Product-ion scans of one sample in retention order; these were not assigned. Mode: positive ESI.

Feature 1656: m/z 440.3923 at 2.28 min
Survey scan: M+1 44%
42.0033 | 0.124
60.0829 | 0.494
85.0317 | 0.494
144.1039 | 0.124
147.0577 | 0.124
164.9892 | 0.124
182.8253 | 0.124
212.1738 | 0.124
257.1217 | 0.124
263.7509 | 0.106
265.0558 | 0.106
266.0909 | 0.106
266.9215 | 0.106
269.1856 | 0.124
297.2848 | 0.124
298.3204 | 0.106
381.3127 | 0.247
397.0876 | 0.124
406.1905 | 0.124
422.3859 | 0.124
436.7395 | 0.124
440.3860 | 1.000

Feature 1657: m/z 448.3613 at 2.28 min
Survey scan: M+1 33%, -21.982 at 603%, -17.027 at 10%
49.0709 | 0.117
57.0735 | 0.117
60.0807 | 0.234
65.9107 | 0.117
67.0565 | 0.234
71.0869 | 0.234
77.0362 | 0.117
81.0706 | 0.117
85.0291 | 0.468
93.0786 | 0.117
95.0865 | 0.234
97.0688 | 0.117
99.0575 | 0.117
107.0903 | 0.234
109.1067 | 0.234
121.1016 | 0.234
131.0907 | 0.117
143.1876 | 0.117
277.1595 | 0.234
286.0955 | 0.234
440.4066 | 0.234
448.3641 | 1.000

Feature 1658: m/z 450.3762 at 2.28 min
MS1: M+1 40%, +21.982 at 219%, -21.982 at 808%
60.0447 | 0.250
81.0694 | 0.250
85.0330 | 1.000
93.0542 | 0.250
103.0398 | 0.250
123.1204 | 0.250
131.0859 | 0.250
167.1407 | 0.250
279.1635 | 0.250
292.3237 | 0.214
292.6915 | 0.214
295.9367 | 0.214
299.2046 | 0.214
301.1623 | 0.214
301.7284 | 0.214
313.7291 | 0.250
334.3959 | 0.250
342.8940 | 0.250
352.2369 | 0.250
425.3690 | 0.250
427.8102 | 0.250
448.3611 | 0.750

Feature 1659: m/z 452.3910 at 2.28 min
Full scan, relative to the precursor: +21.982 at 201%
47.0089 | 0.111
56.9154 | 0.111
57.0735 | 0.111
60.0818 | 0.223
73.0771 | 0.111
85.0291 | 0.446
86.0977 | 0.111
96.9829 | 0.111
101.0777 | 0.111
104.0508 | 0.111
107.9545 | 0.111
120.0845 | 0.814
127.1464 | 0.111
136.0673 | 0.223
146.0675 | 0.223
191.1770 | 0.223
279.1800 | 0.334
292.0499 | 0.111
313.2389 | 0.111
317.0811 | 0.111
450.3720 | 0.223
452.3875 | 1.000

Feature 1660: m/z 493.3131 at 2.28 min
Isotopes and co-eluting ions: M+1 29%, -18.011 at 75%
60.0839 | 0.080
60.9772 | 0.080
69.0716 | 0.080
73.0170 | 0.080
77.0127 | 0.080
95.0851 | 0.159
97.0660 | 0.080
98.9414 | 0.080
109.0832 | 0.080
110.9435 | 0.080
113.0958 | 0.080
125.1088 | 0.080
135.1214 | 0.080
149.1374 | 0.080
149.9331 | 0.080
155.0193 | 0.239
176.2125 | 0.159
177.1709 | 0.080
183.1827 | 0.080
203.7594 | 0.080
265.2617 | 0.159
339.3018 | 1.000

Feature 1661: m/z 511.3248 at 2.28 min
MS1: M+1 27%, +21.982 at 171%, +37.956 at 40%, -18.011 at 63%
57.0703 | 0.026
71.0904 | 0.026
81.0694 | 0.026
85.0291 | 0.026
95.0893 | 0.039
97.1034 | 0.026
109.1053 | 0.039
121.1046 | 0.026
135.1182 | 0.026
149.1340 | 0.026
155.0176 | 0.026
173.0313 | 0.026
247.0676 | 0.026
265.2548 | 0.039
339.2992 | 1.000
340.3095 | 0.026
475.2952 | 0.026

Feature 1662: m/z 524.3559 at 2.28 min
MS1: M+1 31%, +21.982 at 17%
56.9271 | 0.062
60.9641 | 0.125
86.0990 | 0.062
114.0588 | 0.062
121.9009 | 0.062
168.9443 | 0.062
184.0759 | 1.000
195.0026 | 0.062
207.8845 | 0.062
246.1406 | 0.062
253.0165 | 0.062
265.2594 | 0.062
270.0694 | 0.062
290.1005 | 0.062
306.1779 | 0.062
318.0503 | 0.062
323.8258 | 0.062
324.0332 | 0.125
335.2599 | 0.125
339.3018 | 0.626
411.3761 | 0.188
511.4595 | 0.125

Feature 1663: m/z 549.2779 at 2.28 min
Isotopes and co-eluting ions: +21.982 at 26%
43.9425 | 0.148
49.0394 | 0.148
69.0693 | 0.296
97.0992 | 0.148
103.1011 | 0.148
109.0994 | 0.148
175.9104 | 0.148
184.0721 | 0.148
192.9611 | 0.148
209.2159 | 0.148
210.9881 | 0.591
228.9835 | 0.148
268.8076 | 0.148
285.0102 | 0.148
303.0872 | 0.148
321.2111 | 0.148
335.2985 | 0.148
339.2940 | 0.444
341.2850 | 0.148
356.0639 | 0.148
457.2188 | 1.000
493.2382 | 0.444

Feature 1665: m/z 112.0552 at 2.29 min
42.0379 | 0.188
43.0324 | 0.562
46.0416 | 0.161
50.9622 | 0.161
52.0180 | 0.375
54.0360 | 0.188
55.0407 | 0.375
56.0462 | 0.161
57.9314 | 0.161
62.0907 | 0.161
67.0312 | 0.562
68.0140 | 0.375
69.0448 | 0.562
70.0421 | 0.188
70.9862 | 0.161
81.0441 | 0.188
82.0517 | 0.750
83.0592 | 0.938
84.0677 | 0.562
94.0451 | 0.375
94.8674 | 0.188
95.0249 | 1.000

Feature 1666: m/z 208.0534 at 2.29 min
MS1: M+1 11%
41.0389 | 0.042
42.0206 | 0.042
43.0213 | 0.042
45.0288 | 0.042
56.0525 | 0.210
57.0671 | 0.084
58.9984 | 0.126
61.0113 | 1.000
68.0522 | 0.084
73.0122 | 0.084
76.0231 | 0.084
82.0632 | 0.084
86.0078 | 0.084
86.9920 | 0.210
88.0253 | 0.084
105.0020 | 0.084
110.0659 | 0.084
114.0408 | 0.375
120.0845 | 0.084
178.1262 | 0.084
192.1479 | 0.210
193.1525 | 0.734

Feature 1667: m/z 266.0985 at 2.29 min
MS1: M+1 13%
45.0335 | 0.049
56.0493 | 0.033
61.0080 | 0.033
73.0314 | 0.033
78.9874 | 0.033
86.0078 | 0.033
87.0457 | 0.033
100.0798 | 0.033
103.0398 | 0.065
104.0135 | 0.049
123.0565 | 0.033
131.0409 | 0.033
136.0657 | 1.000
159.0894 | 0.033
193.1564 | 0.033
196.9701 | 0.033
208.1825 | 0.049
266.1001 | 0.107

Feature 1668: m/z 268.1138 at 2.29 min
43.0333 | 0.044
45.0373 | 0.044
58.0480 | 0.044
59.0492 | 0.176
73.0278 | 0.088
97.9973 | 0.088
101.0635 | 0.088
111.0308 | 0.044
112.0193 | 0.044
119.0304 | 0.044
128.0640 | 0.044
130.0357 | 0.044
135.0643 | 0.044
136.0624 | 1.000
138.0681 | 0.044
148.0257 | 0.044
152.0694 | 0.044
154.1544 | 0.044
180.1803 | 0.088
192.9982 | 0.044
223.9795 | 0.219
250.9908 | 0.088

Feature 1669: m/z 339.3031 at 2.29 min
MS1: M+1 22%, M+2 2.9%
43.0573 | 0.147
55.0553 | 0.294
57.0332 | 0.294
67.0588 | 0.220
69.0704 | 1.000
71.0869 | 0.220
79.0549 | 0.294
81.0706 | 0.514
83.0887 | 0.869
93.0759 | 0.147
95.0851 | 0.822
97.1089 | 0.294
104.0565 | 0.220
109.1067 | 0.220
111.0812 | 0.220
120.0861 | 0.294
121.1031 | 0.147
123.1204 | 0.147
135.1247 | 0.147
137.1383 | 0.147
146.0675 | 0.147
339.3044 | 0.367

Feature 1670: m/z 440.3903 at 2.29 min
50.9090 | 0.097
60.0807 | 0.097
82.9722 | 0.097
83.0836 | 0.097
85.0291 | 0.483
97.1020 | 0.193
101.0692 | 0.097
104.8926 | 0.097
121.1031 | 0.097
140.8396 | 0.097
144.1039 | 0.097
188.1693 | 0.097
195.0517 | 0.097
200.9745 | 0.097
226.0476 | 0.097
279.2763 | 0.193
298.0268 | 0.097
299.1098 | 0.097
309.1235 | 0.097
360.1755 | 0.193
381.3099 | 0.193
440.3919 | 1.000

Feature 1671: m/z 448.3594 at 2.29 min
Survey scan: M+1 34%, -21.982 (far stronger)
41.0389 | 0.092
60.0850 | 0.184
69.0716 | 0.184
71.0892 | 0.092
79.0612 | 0.092
81.0770 | 0.092
85.0291 | 0.884
93.0678 | 0.092
95.0920 | 0.092
97.1048 | 0.092
107.0961 | 0.092
109.1067 | 0.092
121.1031 | 0.184
136.0542 | 0.092
137.0724 | 0.092
147.1242 | 0.184
149.0310 | 0.092
150.0364 | 0.092
151.1557 | 0.184
161.1380 | 0.184
440.3624 | 0.184
448.3611 | 1.000

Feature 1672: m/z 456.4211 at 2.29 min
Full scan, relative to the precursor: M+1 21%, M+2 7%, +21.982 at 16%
60.0829 | 0.061
85.0304 | 0.706
86.0977 | 0.061
91.9809 | 0.061
116.0562 | 0.061
151.0244 | 0.061
156.1816 | 0.061
173.8901 | 0.061
276.2711 | 0.061
284.2301 | 0.061
285.8839 | 0.061
287.2471 | 0.122
295.3012 | 0.061
371.1532 | 0.061
397.3538 | 0.244
420.7123 | 0.122
422.2039 | 0.061
423.0909 | 0.061
430.3836 | 0.061
430.8415 | 0.061
448.3433 | 0.122
456.4168 | 1.000

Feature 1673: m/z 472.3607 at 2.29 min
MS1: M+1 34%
60.0839 | 0.146
69.0704 | 0.036
74.9292 | 0.036
79.0537 | 0.073
80.0363 | 0.036
85.0265 | 0.109
93.0691 | 0.073
95.0920 | 0.109
97.1034 | 0.036
105.0726 | 0.109
107.0874 | 0.036
119.0856 | 0.109
123.1189 | 0.036
126.0554 | 0.036
133.1017 | 0.073
157.0557 | 0.073
159.1196 | 0.073
173.1385 | 0.073
175.1563 | 0.073
237.7554 | 0.073
456.4168 | 0.109
472.3584 | 1.000

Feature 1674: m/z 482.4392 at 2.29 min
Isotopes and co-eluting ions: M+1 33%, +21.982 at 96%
57.0703 | 0.029
60.0829 | 0.087
66.9047 | 0.029
83.0861 | 0.029
85.0278 | 0.178
87.9462 | 0.029
95.0838 | 0.058
99.1036 | 0.029
127.9050 | 0.029
133.0887 | 0.029
142.9539 | 0.029
145.0824 | 0.029
163.1495 | 0.029
171.8612 | 0.029
192.8596 | 0.029
198.0584 | 0.029
221.1052 | 0.029
233.2351 | 0.029
310.3281 | 0.058
423.3685 | 0.058
472.3676 | 0.087
482.4362 | 1.000

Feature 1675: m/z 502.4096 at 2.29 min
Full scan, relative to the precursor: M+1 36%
60.0807 | 0.097
67.0554 | 0.054
69.0739 | 0.022
79.0587 | 0.015
81.0719 | 0.040
85.0317 | 0.188
91.0532 | 0.015
93.0718 | 0.048
95.0865 | 0.096
97.1020 | 0.015
107.0860 | 0.030
109.1038 | 0.037
119.0886 | 0.030
121.0985 | 0.022
123.1204 | 0.015
133.1114 | 0.015
135.1198 | 0.030
136.0690 | 0.015
144.1073 | 0.022
145.1078 | 0.015
482.4455 | 0.030
502.4099 | 1.000

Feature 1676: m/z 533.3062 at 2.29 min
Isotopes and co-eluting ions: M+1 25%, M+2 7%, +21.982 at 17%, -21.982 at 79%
57.0671 | 0.024
81.0706 | 0.049
85.0252 | 0.024
95.0879 | 0.024
97.0702 | 0.024
109.1023 | 0.024
111.1404 | 0.024
115.0245 | 0.024
120.9670 | 0.024
133.0887 | 0.024
143.0228 | 0.073
149.1391 | 0.049
158.1832 | 0.024
161.1363 | 0.024
162.0313 | 0.024
162.9790 | 0.024
163.1172 | 0.024
176.9951 | 0.073
195.0066 | 1.000
339.3018 | 0.265
502.4067 | 0.508
533.3004 | 0.487

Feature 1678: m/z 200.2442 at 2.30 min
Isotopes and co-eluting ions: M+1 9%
57.0736 | 0.157
61.0311 | 0.313
69.0694 | 0.157
81.0492 | 0.157
82.0200 | 0.157
98.9765 | 1.000
118.0665 | 0.313
119.0765 | 0.313
120.0570 | 0.157
129.0522 | 0.157
130.0663 | 0.134
131.1521 | 0.157
132.8297 | 0.134
133.0565 | 0.134
137.0217 | 0.134
137.8801 | 0.134
139.9190 | 0.134
140.1418 | 0.157
146.9693 | 0.157
154.0517 | 0.157
157.0683 | 0.157
166.0363 | 0.157

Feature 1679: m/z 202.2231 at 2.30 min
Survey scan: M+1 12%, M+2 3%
41.0380 | 0.500
43.0536 | 0.500
44.0562 | 0.500
49.0562 | 0.500
57.0757 | 1.000
67.0405 | 0.500
71.0692 | 0.500
79.0150 | 1.000
86.0392 | 0.500
93.0449 | 1.000
95.0839 | 0.500
96.0456 | 0.500
96.9845 | 0.500
98.0601 | 1.000
98.9779 | 1.000
102.9729 | 0.500
105.0137 | 0.500
114.1251 | 0.500
119.0765 | 0.500
120.0662 | 0.500
138.0584 | 1.000
161.0883 | 1.000

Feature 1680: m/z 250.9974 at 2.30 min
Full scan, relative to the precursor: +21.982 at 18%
45.9112 | 0.067
59.0514 | 0.200
72.9379 | 0.067
82.0748 | 0.067
85.0098 | 0.067
88.0413 | 0.067
92.0538 | 0.134
98.9541 | 0.067
102.0437 | 0.067
107.0541 | 0.067
110.0764 | 0.134
119.0689 | 0.067
120.0493 | 0.067
130.0070 | 0.067
136.0511 | 0.067
137.0463 | 0.200
147.0648 | 0.067
149.0347 | 0.067
150.0917 | 0.067
152.0627 | 0.067
196.9704 | 0.488
223.9841 | 1.000

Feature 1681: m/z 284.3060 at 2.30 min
43.0205 | 0.048
70.0634 | 0.048
73.0315 | 0.048
89.0635 | 0.095
101.0298 | 0.048
102.0593 | 0.048
103.0328 | 0.048
109.1010 | 0.048
115.0593 | 0.048
126.0429 | 0.048
130.0695 | 0.048
136.0675 | 1.000
137.0529 | 0.191
138.0551 | 0.095
148.0652 | 0.143
152.0592 | 0.095
166.0544 | 0.048
169.0725 | 0.095
171.0261 | 0.048
176.0617 | 0.048
187.1723 | 0.048
266.2954 | 0.238

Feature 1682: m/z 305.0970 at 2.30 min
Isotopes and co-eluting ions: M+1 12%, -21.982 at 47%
100.8547 | 0.076
110.0720 | 0.076
113.9810 | 0.076
119.0827 | 0.153
121.9104 | 0.076
136.0643 | 0.076
138.0270 | 0.076
146.0661 | 0.153
159.0330 | 1.000
163.0367 | 0.076
167.0284 | 0.076
181.0342 | 0.076
206.0611 | 0.076
233.0552 | 0.076
234.1356 | 0.076
244.0991 | 0.076
245.0640 | 0.076
250.0680 | 0.076
252.1324 | 0.076
257.2798 | 0.076
266.2931 | 0.076
284.2993 | 0.076

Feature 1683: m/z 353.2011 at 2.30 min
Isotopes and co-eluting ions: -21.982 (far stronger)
73.0471 | 0.200
143.8107 | 0.200
159.0666 | 0.200
184.1143 | 0.200
187.1530 | 0.200
230.1593 | 0.200
234.8781 | 0.171
237.1407 | 0.171
239.0534 | 0.171
240.0757 | 0.171
241.1483 | 0.171
253.0191 | 0.200
254.1224 | 0.200
263.2106 | 0.200
264.7451 | 0.200
265.7476 | 0.200
269.2828 | 0.200
275.2191 | 1.000
287.2857 | 0.200
288.9866 | 0.200
295.2050 | 0.200
336.1565 | 0.200

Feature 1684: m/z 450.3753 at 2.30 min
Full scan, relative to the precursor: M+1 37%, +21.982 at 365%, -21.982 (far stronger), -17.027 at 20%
47.0369 | 0.078
57.0704 | 0.078
60.0819 | 0.078
67.0566 | 0.078
81.0404 | 0.078
83.0850 | 0.156
85.0306 | 0.389
95.0880 | 0.156
107.9327 | 0.078
109.1040 | 0.078
123.1190 | 0.078
137.1089 | 0.078
144.0856 | 0.078
157.0507 | 0.078
182.1193 | 0.156
184.0781 | 0.156
203.8580 | 0.078
207.1661 | 0.078
208.1949 | 0.078
241.1570 | 0.078
351.0173 | 0.156
450.3727 | 1.000

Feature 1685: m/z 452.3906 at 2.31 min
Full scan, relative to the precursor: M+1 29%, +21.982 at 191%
60.0829 | 0.147
62.9286 | 0.074
81.0720 | 0.074
84.0472 | 0.074
85.0331 | 0.368
86.1004 | 0.074
89.0423 | 0.074
120.0816 | 0.498
132.0985 | 0.074
136.0626 | 0.074
141.0968 | 0.074
143.9152 | 0.074
146.0728 | 0.074
147.0903 | 0.074
157.1282 | 0.074
167.0992 | 0.074
187.1896 | 0.074
236.0901 | 0.074
242.1335 | 0.074
279.1874 | 0.147
450.3936 | 0.147
452.3882 | 1.000

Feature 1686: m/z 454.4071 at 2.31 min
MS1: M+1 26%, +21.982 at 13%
57.0757 | 0.021
60.0819 | 0.106
69.0717 | 0.021
71.0692 | 0.021
75.0546 | 0.021
81.0720 | 0.021
83.0529 | 0.021
85.0293 | 0.745
95.0908 | 0.021
98.1046 | 0.021
101.0623 | 0.021
111.1184 | 0.021
113.1333 | 0.021
120.0878 | 0.042
121.1064 | 0.021
167.1483 | 0.042
255.1630 | 0.042
282.2957 | 0.042
293.2933 | 0.063
339.2660 | 0.042
395.3371 | 0.085
454.4051 | 1.000

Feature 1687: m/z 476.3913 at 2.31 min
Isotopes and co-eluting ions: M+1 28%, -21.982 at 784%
57.0715 | 0.087
60.0797 | 0.087
81.0695 | 0.175
83.0798 | 0.087
85.0306 | 0.628
89.0635 | 0.087
97.0675 | 0.087
109.1128 | 0.087
121.1033 | 0.087
133.0873 | 0.175
135.0808 | 0.087
136.1003 | 0.087
147.0716 | 0.087
161.0955 | 0.087
166.0689 | 0.087
184.0762 | 0.087
193.2407 | 0.087
199.1380 | 0.087
222.0951 | 0.175
450.7038 | 0.175
454.4111 | 0.526
476.3904 | 1.000

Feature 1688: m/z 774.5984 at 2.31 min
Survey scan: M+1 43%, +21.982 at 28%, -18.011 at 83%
86.0848 | 0.029
104.1097 | 0.029
122.0097 | 0.029
125.0053 | 0.029
137.9428 | 0.029
184.0819 | 0.718
186.0818 | 0.058
228.1998 | 0.029
237.8143 | 0.029
291.7213 | 0.029
313.2916 | 0.029
314.6812 | 0.029
335.3479 | 0.029
338.9503 | 0.029
340.9377 | 0.029
342.2546 | 0.058
353.0899 | 0.029
476.3904 | 0.058
615.5561 | 0.058
633.5379 | 0.058
756.5830 | 0.759
774.6024 | 1.000

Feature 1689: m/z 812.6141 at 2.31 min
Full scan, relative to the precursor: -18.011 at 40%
86.0965 | 0.133
184.0819 | 1.000
185.0938 | 0.066
262.0468 | 0.066
264.9326 | 0.066
287.2452 | 0.133
342.2520 | 0.133
361.2918 | 0.776
452.3344 | 0.133
502.3161 | 0.265
600.4303 | 0.133
653.5056 | 0.133
670.1218 | 0.133
671.5923 | 0.265
727.5500 | 0.199
752.5565 | 0.133
754.5742 | 0.133
756.5985 | 0.428
774.6063 | 0.753
776.5632 | 0.133
794.5720 | 0.133
810.0369 | 0.133

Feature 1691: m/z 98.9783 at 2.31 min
41.0263 | 0.171
42.0380 | 0.200
43.0186 | 0.400
44.0152 | 0.200
49.9212 | 0.171
51.0646 | 0.171
53.0080 | 0.171
54.0341 | 1.000
55.0178 | 0.600
55.9600 | 0.171
57.0449 | 0.200
57.9497 | 0.171
59.0374 | 0.171
67.0198 | 0.171
67.9411 | 0.171
71.0621 | 0.600
71.9558 | 0.400
74.9804 | 0.200
75.9583 | 0.171
80.0616 | 0.200
81.0505 | 1.000
82.0289 | 0.600

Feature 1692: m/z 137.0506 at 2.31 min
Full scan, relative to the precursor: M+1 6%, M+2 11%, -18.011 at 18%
53.0387 | 0.086
55.0293 | 0.257
56.0347 | 0.086
56.9463 | 0.086
65.0159 | 0.086
67.0279 | 0.257
68.0326 | 0.257
78.0350 | 0.086
80.0465 | 0.086
81.0442 | 0.086
82.0429 | 0.257
82.9428 | 0.086
92.0525 | 0.171
93.0327 | 0.257
94.0698 | 0.428
94.9223 | 0.086
95.0414 | 0.171
109.0526 | 0.086
110.0381 | 0.669
119.0397 | 1.000
120.0431 | 0.755
121.0847 | 0.086

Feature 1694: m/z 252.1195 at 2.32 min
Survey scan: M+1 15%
45.0345 | 0.023
69.0343 | 0.023
73.0303 | 0.029
99.0492 | 0.043
117.0563 | 0.057
119.0397 | 0.029
136.0675 | 1.000
196.0681 | 0.037
212.2478 | 0.023
230.2595 | 0.048

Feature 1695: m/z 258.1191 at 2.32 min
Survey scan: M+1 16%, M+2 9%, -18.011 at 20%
43.0205 | 0.028
45.0327 | 0.028
55.0210 | 0.028
57.0354 | 0.028
59.0493 | 0.028
61.0311 | 0.028
69.0717 | 0.028
70.0657 | 0.085
73.0315 | 0.085
79.0325 | 0.028
81.0492 | 0.028
82.9083 | 0.028
83.0260 | 0.028
84.0614 | 0.056
85.0331 | 0.056
98.9765 | 0.085
103.1027 | 0.056
108.0583 | 0.232
126.0682 | 1.000
130.0679 | 0.056
136.0659 | 0.256
223.9883 | 0.056

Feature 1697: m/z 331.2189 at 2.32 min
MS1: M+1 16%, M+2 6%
67.0578 | 0.048
76.0257 | 0.048
79.0550 | 0.048
81.0720 | 0.116
83.0901 | 0.048
95.0880 | 0.124
97.0135 | 0.227
98.9877 | 0.084
132.0146 | 0.080
137.0447 | 0.176
151.0626 | 0.107
173.1369 | 0.080
210.1951 | 1.000
225.1381 | 0.098
233.1474 | 0.064
240.1890 | 0.064
251.1604 | 0.290
268.1816 | 0.735
285.2099 | 0.089
286.1910 | 0.389
314.1852 | 0.224
331.2224 | 0.118

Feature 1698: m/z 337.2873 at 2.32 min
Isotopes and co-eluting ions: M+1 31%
55.0554 | 0.178
81.0758 | 0.178
83.0888 | 0.178
109.0687 | 0.178
113.0451 | 0.089
119.0903 | 0.089
121.1017 | 0.089
136.0675 | 0.178
137.0644 | 0.178
146.8433 | 0.089
154.0936 | 0.356
155.0703 | 0.089
161.0848 | 0.089
172.1195 | 0.089
173.1351 | 0.089
182.0871 | 1.000
187.9344 | 0.089
188.9550 | 0.089
191.0258 | 0.089
191.1501 | 0.178
210.1890 | 0.513
268.1816 | 0.445

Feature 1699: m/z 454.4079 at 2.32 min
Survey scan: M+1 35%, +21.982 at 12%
45.9264 | 0.033
55.0564 | 0.016
57.0704 | 0.016
60.0819 | 0.082
69.0752 | 0.016
71.0846 | 0.016
85.0306 | 0.715
111.0606 | 0.016
123.0021 | 0.033
144.1075 | 0.033
157.0560 | 0.033
181.1609 | 0.033
227.1332 | 0.033
255.1675 | 0.033
275.2867 | 0.033
282.2910 | 0.049
293.2957 | 0.049
297.2150 | 0.049
311.2328 | 0.049
325.2466 | 0.033
395.3259 | 0.082
454.4141 | 1.000

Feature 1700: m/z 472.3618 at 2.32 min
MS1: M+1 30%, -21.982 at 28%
60.0829 | 0.092
67.0590 | 0.037
69.0717 | 0.037
81.0695 | 0.055
85.0306 | 0.234
91.0574 | 0.037
93.0720 | 0.092
95.0880 | 0.074
105.0713 | 0.037
107.0919 | 0.037
117.0760 | 0.037
121.1048 | 0.055
131.0893 | 0.037
133.1019 | 0.092
144.1024 | 0.037
145.1097 | 0.037
147.1227 | 0.037
157.1053 | 0.037
173.1388 | 0.037
175.1529 | 0.037
454.4111 | 0.171
472.3622 | 1.000

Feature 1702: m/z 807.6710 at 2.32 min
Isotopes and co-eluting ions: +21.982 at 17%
86.1004 | 0.091
92.0983 | 0.023
119.0873 | 0.023
120.8714 | 0.023
125.0021 | 0.045
159.1730 | 0.023
184.0781 | 1.000
185.0805 | 0.045
187.0877 | 0.023
199.9341 | 0.023
213.0840 | 0.023
216.7906 | 0.023
271.2559 | 0.023
340.9662 | 0.023
366.1914 | 0.045
410.7270 | 0.023
560.1696 | 0.045
666.5504 | 0.091
748.5447 | 0.045
758.6177 | 0.068
776.6181 | 0.409
807.6667 | 0.382

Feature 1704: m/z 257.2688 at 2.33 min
57.0735 | 0.074
57.9004 | 0.074
71.0525 | 0.074
81.0390 | 0.074
89.0727 | 0.074
92.0483 | 0.074
95.0852 | 0.074
99.9519 | 0.074
126.0806 | 0.074
136.0821 | 0.074
142.0715 | 0.074
169.9707 | 0.074
197.8706 | 0.074
201.0004 | 0.149
211.1086 | 0.074
230.2699 | 0.074
239.1009 | 0.074
239.2552 | 0.074
240.0820 | 0.074
240.7924 | 0.074
246.8490 | 0.074
257.2705 | 1.000

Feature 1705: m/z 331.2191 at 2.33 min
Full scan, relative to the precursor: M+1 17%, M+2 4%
76.0244 | 0.091
81.0707 | 0.079
87.0274 | 0.055
93.0732 | 0.072
95.0852 | 0.081
97.0148 | 0.246
98.9848 | 0.067
109.1023 | 0.054
132.0128 | 0.081
137.0445 | 0.089
149.1375 | 0.061
173.1367 | 0.055
191.1518 | 0.063
207.1254 | 0.056
210.1928 | 1.000
225.1421 | 0.104
240.1843 | 0.074
251.1556 | 0.257
268.1859 | 0.694
285.2143 | 0.083
286.1954 | 0.304
314.1898 | 0.158

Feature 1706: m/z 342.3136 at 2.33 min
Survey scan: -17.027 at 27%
70.0715 | 0.226
83.0887 | 0.226
95.0893 | 0.113
97.0148 | 0.226
107.0904 | 0.113
109.1053 | 0.113
119.0871 | 0.226
123.0565 | 0.113
131.0602 | 0.113
132.0144 | 0.113
132.1371 | 0.113
137.0462 | 0.226
139.9936 | 0.113
173.1367 | 0.226
210.1908 | 0.452
225.1315 | 0.226
251.1556 | 0.452
268.1836 | 0.847
282.2906 | 1.000
286.2049 | 0.226
314.1724 | 0.226
314.3144 | 0.226

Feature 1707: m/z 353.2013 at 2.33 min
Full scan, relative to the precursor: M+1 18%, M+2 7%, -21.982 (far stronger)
72.0965 | 0.082
83.1015 | 0.082
86.0495 | 0.082
104.0394 | 0.082
113.0450 | 0.082
132.0790 | 0.082
140.8780 | 0.082
144.0112 | 0.082
162.1333 | 0.082
172.9999 | 0.082
226.1068 | 0.082
230.1483 | 0.163
241.0629 | 0.082
243.1490 | 0.082
249.9677 | 0.082
267.2155 | 0.082
275.2164 | 1.000
282.2954 | 0.163
290.8096 | 0.082
307.1969 | 0.163
308.2002 | 0.082
318.1030 | 0.082

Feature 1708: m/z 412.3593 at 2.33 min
46.0226 | 0.116
60.0840 | 0.116
71.0798 | 0.116
85.0304 | 1.000
87.0274 | 0.116
102.9628 | 0.116
120.0691 | 0.116
121.0738 | 0.116
125.0916 | 0.116
126.0633 | 0.116
133.8405 | 0.116
135.1215 | 0.116
144.1073 | 0.233
184.0836 | 0.116
197.1082 | 0.116
207.1598 | 0.116
242.1158 | 0.116
275.2281 | 0.233
329.9979 | 0.233
353.2691 | 0.349
378.1798 | 0.233
412.3602 | 0.582

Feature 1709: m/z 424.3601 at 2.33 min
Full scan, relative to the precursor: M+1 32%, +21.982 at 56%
53.9648 | 0.063
57.0353 | 0.063
60.0829 | 0.126
69.0705 | 0.126
73.0326 | 0.063
75.9288 | 0.063
79.0387 | 0.063
83.0874 | 0.126
85.0292 | 1.000
107.0845 | 0.126
109.1068 | 0.063
115.9155 | 0.063
124.1142 | 0.063
144.1191 | 0.063
149.1375 | 0.063
155.8306 | 0.063
163.1531 | 0.063
163.8018 | 0.063
177.1297 | 0.063
344.2174 | 0.126
388.1186 | 0.126
424.3553 | 0.782

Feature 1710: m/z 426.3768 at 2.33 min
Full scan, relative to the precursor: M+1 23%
60.0829 | 0.124
85.0304 | 1.000
144.1056 | 0.034
157.0540 | 0.027
367.3025 | 0.066
426.3726 | 0.706

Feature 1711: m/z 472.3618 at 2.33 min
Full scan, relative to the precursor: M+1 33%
60.0807 | 0.067
67.0554 | 0.067
79.0574 | 0.050
81.0707 | 0.067
85.0292 | 0.307
91.0586 | 0.033
93.0759 | 0.033
95.0907 | 0.033
97.0660 | 0.033
105.0769 | 0.033
107.0918 | 0.033
109.1053 | 0.050
117.0713 | 0.033
119.0871 | 0.033
121.1109 | 0.033
133.1034 | 0.050
144.1073 | 0.083
241.1458 | 0.050
297.2146 | 0.050
367.3052 | 0.050
426.3755 | 1.000
472.3616 | 0.601

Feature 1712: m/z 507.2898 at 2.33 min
53.9576 | 0.062
57.0746 | 0.062
73.1011 | 0.062
109.0862 | 0.062
110.1323 | 0.062
119.0871 | 0.062
120.1123 | 0.062
121.1062 | 0.062
134.0959 | 0.062
143.0750 | 0.062
175.1508 | 0.062
177.0026 | 0.186
195.0086 | 1.000
197.0116 | 0.062
232.8189 | 0.062
237.0193 | 0.062
254.0706 | 0.062
313.2812 | 0.372
335.2755 | 0.124
402.1616 | 0.124
472.3555 | 0.473
507.2918 | 0.186

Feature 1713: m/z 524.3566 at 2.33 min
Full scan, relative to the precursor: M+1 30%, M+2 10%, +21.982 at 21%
86.1003 | 0.035
184.0816 | 1.000
195.0125 | 0.035
313.2787 | 0.035
335.2703 | 0.035
468.2228 | 0.035
524.3517 | 0.088

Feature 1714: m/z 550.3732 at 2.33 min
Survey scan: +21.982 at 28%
55.0188 | 0.036
55.9631 | 0.036
86.1016 | 0.036
106.0371 | 0.036
109.0202 | 0.036
117.9626 | 0.036
125.0051 | 0.072
147.0476 | 0.036
157.8317 | 0.036
158.9938 | 0.036
161.8811 | 0.036
163.1208 | 0.036
184.0816 | 1.000
187.0836 | 0.036
195.0086 | 0.036
220.1221 | 0.036
221.0885 | 0.036
223.0089 | 0.036
247.8657 | 0.036
265.2686 | 0.036
295.0815 | 0.036
550.3765 | 0.144

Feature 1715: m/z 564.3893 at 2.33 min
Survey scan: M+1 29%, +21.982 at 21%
70.0927 | 0.038
126.0648 | 0.038
177.1129 | 0.038
180.9338 | 0.038
184.0778 | 1.000
204.2251 | 0.076
210.0502 | 0.038
220.2472 | 0.038
231.2476 | 0.038
240.0689 | 0.038
244.9515 | 0.038
273.9123 | 0.038
278.3189 | 0.038
285.0648 | 0.038
300.1292 | 0.076
307.2338 | 0.038
311.8427 | 0.038
330.3197 | 0.038
335.0773 | 0.038
360.2663 | 0.038
523.2774 | 0.076
564.3879 | 0.402

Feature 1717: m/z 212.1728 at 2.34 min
45.0354 | 1.000
62.9318 | 0.500
71.0443 | 0.500
89.0648 | 1.000
94.0683 | 0.500
103.9620 | 0.500
111.0797 | 0.500
119.0611 | 1.000
124.0454 | 0.500
125.0711 | 0.500
134.0226 | 0.428
135.0855 | 0.428
136.0002 | 0.428
137.0527 | 0.428
138.0945 | 0.428
140.1001 | 0.428
140.8663 | 0.428
161.1381 | 0.500
164.0213 | 0.500
165.7990 | 0.500
170.0935 | 0.500
195.1106 | 0.500

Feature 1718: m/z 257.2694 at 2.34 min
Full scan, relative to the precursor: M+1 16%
44.0506 | 0.091
52.0484 | 0.091
57.0703 | 0.091
62.0619 | 0.181
71.0845 | 0.091
81.9678 | 0.091
89.0701 | 0.091
98.9792 | 0.091
101.0537 | 0.091
109.0539 | 0.091
112.0535 | 0.091
113.9493 | 0.091
115.0079 | 0.091
120.0599 | 0.091
125.0727 | 0.181
138.0582 | 0.091
139.0375 | 0.091
147.1191 | 0.091
152.0330 | 0.091
222.7781 | 0.181
230.2592 | 0.181
257.2705 | 1.000

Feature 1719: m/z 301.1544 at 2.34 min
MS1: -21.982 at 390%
44.0394 | 0.333
46.0216 | 0.333
80.8810 | 0.333
95.1208 | 0.333
99.1037 | 0.333
110.8799 | 0.333
113.1108 | 0.667
119.0810 | 0.333
136.0674 | 0.333
137.0643 | 0.333
145.0858 | 0.333
162.9988 | 0.333
167.8920 | 0.333
180.8714 | 0.333
205.0614 | 0.333
212.2250 | 0.333
213.9257 | 0.333
222.0760 | 0.333
246.8423 | 0.333
249.1063 | 0.333
257.2727 | 0.333
301.1526 | 1.000

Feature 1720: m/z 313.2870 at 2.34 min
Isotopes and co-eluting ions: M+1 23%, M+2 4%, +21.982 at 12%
55.0553 | 0.200
57.0735 | 0.400
70.0715 | 0.200
71.0881 | 0.800
81.0745 | 0.200
83.0836 | 0.200
85.1030 | 0.200
86.0990 | 0.200
91.0573 | 0.600
95.0907 | 0.400
97.1048 | 0.200
103.0783 | 0.200
107.0816 | 0.200
109.1038 | 0.200
120.0845 | 0.400
125.1026 | 0.400
133.1034 | 0.400
134.0568 | 0.400
136.0641 | 1.000
267.1282 | 0.400
269.1165 | 0.400
313.2862 | 0.400

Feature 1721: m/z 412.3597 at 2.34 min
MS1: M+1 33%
43.9704 | 0.046
59.0481 | 0.046
60.0861 | 0.091
66.0020 | 0.046
81.0745 | 0.046
83.0887 | 0.046
85.0304 | 1.000
95.0893 | 0.091
107.0874 | 0.046
115.9927 | 0.046
120.0907 | 0.046
121.1093 | 0.046
130.0470 | 0.046
135.1182 | 0.091
144.1056 | 0.091
213.1207 | 0.046
214.0305 | 0.046
216.1700 | 0.046
228.7433 | 0.046
251.2492 | 0.091
297.2219 | 0.091
353.2691 | 0.091

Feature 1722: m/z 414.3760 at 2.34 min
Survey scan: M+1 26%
44.0553 | 0.022
49.9549 | 0.022
57.0342 | 0.022
60.0829 | 0.217
66.8818 | 0.022
71.0916 | 0.022
72.9246 | 0.022
74.0595 | 0.022
83.0861 | 0.022
85.0304 | 1.000
86.0312 | 0.044
87.0195 | 0.022
95.0879 | 0.044
97.1020 | 0.022
111.1153 | 0.022
136.0624 | 0.044
137.8997 | 0.022
199.0922 | 0.044
253.2580 | 0.066
355.3033 | 0.088
412.3602 | 0.044
414.3746 | 0.620

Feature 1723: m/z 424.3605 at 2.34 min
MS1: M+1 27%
55.0532 | 0.041
60.0807 | 0.122
69.0751 | 0.081
81.0745 | 0.041
83.0887 | 0.041
85.0292 | 1.000
95.0907 | 0.081
97.1076 | 0.081
105.0740 | 0.041
109.1023 | 0.041
111.1227 | 0.041
123.1205 | 0.041
131.0666 | 0.041
133.0936 | 0.041
135.1198 | 0.041
144.1039 | 0.041
147.1208 | 0.041
157.0646 | 0.041
179.1518 | 0.041
181.1550 | 0.081
414.3746 | 0.163
424.3581 | 0.793

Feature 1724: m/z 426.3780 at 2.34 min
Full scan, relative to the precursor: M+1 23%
60.0818 | 0.176
85.0304 | 1.000
109.1053 | 0.020
144.1039 | 0.028
157.0540 | 0.025
247.2532 | 0.027
255.1671 | 0.023
265.2572 | 0.023
325.2487 | 0.020
367.2998 | 0.086
426.3755 | 0.962

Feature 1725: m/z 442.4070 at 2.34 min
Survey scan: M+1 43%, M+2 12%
60.0818 | 0.072
85.0304 | 0.437
109.1009 | 0.036
201.0183 | 0.036
241.1458 | 0.036
255.1739 | 0.036
265.2664 | 0.036
367.3025 | 0.054
383.3325 | 0.036
426.3726 | 1.000
442.4057 | 0.293

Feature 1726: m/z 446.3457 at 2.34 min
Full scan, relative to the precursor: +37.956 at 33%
60.0840 | 0.298
67.0543 | 0.447
72.0809 | 0.149
80.9518 | 0.149
85.0292 | 0.815
93.0732 | 0.149
95.0907 | 0.149
119.0902 | 0.149
130.1576 | 0.149
135.1149 | 0.149
144.1073 | 0.149
147.0731 | 0.149
197.9477 | 0.149
201.0901 | 0.149
202.1078 | 0.149
267.1627 | 0.149
279.1143 | 0.149
321.9042 | 0.149
336.7928 | 0.149
342.0359 | 0.298
380.0652 | 0.149
446.3489 | 1.000

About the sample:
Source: Homo sapiens
Instrument: ABI Sciex 6600 TripleTOF
Study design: Untargeted metabolomics of MCF-7 breast cancer cells comparing control cells with YEATS4 knockdown cells. The study tests how this histone crotonylation reader affects fatty acid metabolism. Pooled QC samples were also run.
Strain: MCF-7
Genotype: wild type
Material: breast cancer cells
Sample: chromatography: Reversed phase; ACQUITY UPLC BEH Amide (100 x 2.1mm,1.7um)
Dataset: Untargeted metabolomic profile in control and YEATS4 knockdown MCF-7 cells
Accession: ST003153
